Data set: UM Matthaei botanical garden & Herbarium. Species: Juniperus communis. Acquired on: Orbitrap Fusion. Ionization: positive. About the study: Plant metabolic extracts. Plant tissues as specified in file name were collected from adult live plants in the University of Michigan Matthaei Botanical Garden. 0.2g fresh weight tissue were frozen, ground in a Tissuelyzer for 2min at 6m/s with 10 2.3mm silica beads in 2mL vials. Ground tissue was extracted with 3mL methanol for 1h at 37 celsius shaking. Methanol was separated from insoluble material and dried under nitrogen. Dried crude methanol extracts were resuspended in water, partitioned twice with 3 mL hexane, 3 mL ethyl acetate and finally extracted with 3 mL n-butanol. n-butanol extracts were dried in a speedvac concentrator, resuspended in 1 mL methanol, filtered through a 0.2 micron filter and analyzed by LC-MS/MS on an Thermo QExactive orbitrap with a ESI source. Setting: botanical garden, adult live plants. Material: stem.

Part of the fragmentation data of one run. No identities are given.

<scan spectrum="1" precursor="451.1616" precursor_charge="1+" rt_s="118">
<x>104.1074 136.0619 184.0639 268.1041</x>
<rel>7 17 100 19</rel>
</scan>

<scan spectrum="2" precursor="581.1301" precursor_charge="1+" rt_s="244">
<x>131.0493 174.9691 241.0157 277.0163 281.0111 283.0266 287.0555 289.0158 295.0272 299.0214 371.0577 373.0687 401.0683 431.0755</x>
<rel>13 11 26 13 10 84 7 8 21 7 61 11 100 13</rel>
</scan>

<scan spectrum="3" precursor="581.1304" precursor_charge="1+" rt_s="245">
<x>174.9691 241.0161 281.0110 283.0266 295.0267 299.0212 371.0579 372.0628 373.0695 385.0696 389.0646 401.0684 416.0508 431.0764</x>
<rel>9 27 12 90 23 5 63 8 10 5 5 100 5 9</rel>
</scan>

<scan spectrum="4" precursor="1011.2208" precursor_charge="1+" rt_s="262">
<x>283.0594 327.2221 411.1049 427.0667 439.0676 451.0682 547.0879 557.0715 571.0872 587.0825 589.0966 709.1152 727.1279 827.4415</x>
<rel>8 7 9 73 8 7 100 85 28 27 10 79 8 8</rel>
</scan>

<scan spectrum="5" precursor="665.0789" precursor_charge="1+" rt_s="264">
<x>234.9904 356.9687 374.9801 388.9584 392.9889 415.9824 416.9915 428.9890 440.9912 443.0043 452.9914 467.0064 482.9991 519.0221</x>
<rel>28 11 31 10 23 9 24 22 16 19 31 9 9 100</rel>
</scan>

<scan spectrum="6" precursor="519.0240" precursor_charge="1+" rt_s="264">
<x>137.0596 167.0555 299.0621 366.3464 374.9800 388.9591 391.9842 392.9891 416.9884 428.9901 440.9932 443.0067 452.9915 519.0220</x>
<rel>9 7 18 6 52 13 10 33 31 11 8 10 50 100</rel>
</scan>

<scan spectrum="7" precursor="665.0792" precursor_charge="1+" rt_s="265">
<x>145.1000 234.9904 325.0992 374.9808 388.9563 391.9825 392.9893 416.9882 433.4227 440.9901 443.0058 452.9911 519.0217 607.0004</x>
<rel>8 18 8 34 9 12 28 15 9 9 14 29 100 8</rel>
</scan>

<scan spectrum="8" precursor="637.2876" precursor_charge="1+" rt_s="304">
<x>164.0707 181.0973 261.0874 263.1028 305.1133 331.0930 398.1700 426.2057 444.2129 452.1818 468.1760 470.1930 589.2659 607.2764</x>
<rel>32 18 27 16 100 26 40 49 31 55 43 24 50 25</rel>
</scan>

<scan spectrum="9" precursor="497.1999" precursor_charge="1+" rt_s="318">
<x>55.9111 56.0336 72.1026 81.0706 100.9056 177.0547 188.1299 227.2895 333.6917 497.1982</x>
<rel>5 4 5 8 5 15 6 5 6 100</rel>
</scan>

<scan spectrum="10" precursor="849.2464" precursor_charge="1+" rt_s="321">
<x>82.9236 145.0431 145.0595 206.1992 308.8710 345.0607 414.0437 468.1836 475.1041 507.1306 525.1381 670.3245 687.1927 746.2991</x>
<rel>7 7 6 7 7 96 7 7 9 30 100 12 95 9</rel>
</scan>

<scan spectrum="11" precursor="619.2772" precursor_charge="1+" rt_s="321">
<x>145.1562 175.0497 261.0869 301.1190 313.0820 398.1715 434.1721 444.2367 452.1820 472.1583 482.1911 577.7512 589.2668 619.2743</x>
<rel>6 7 31 8 12 13 24 7 100 7 56 7 21 47</rel>
</scan>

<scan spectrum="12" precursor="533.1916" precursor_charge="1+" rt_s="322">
<x>291.0389 355.1427 373.1533 487.1854 505.1973 533.1915</x>
<rel>8 14 15 100 6 6</rel>
</scan>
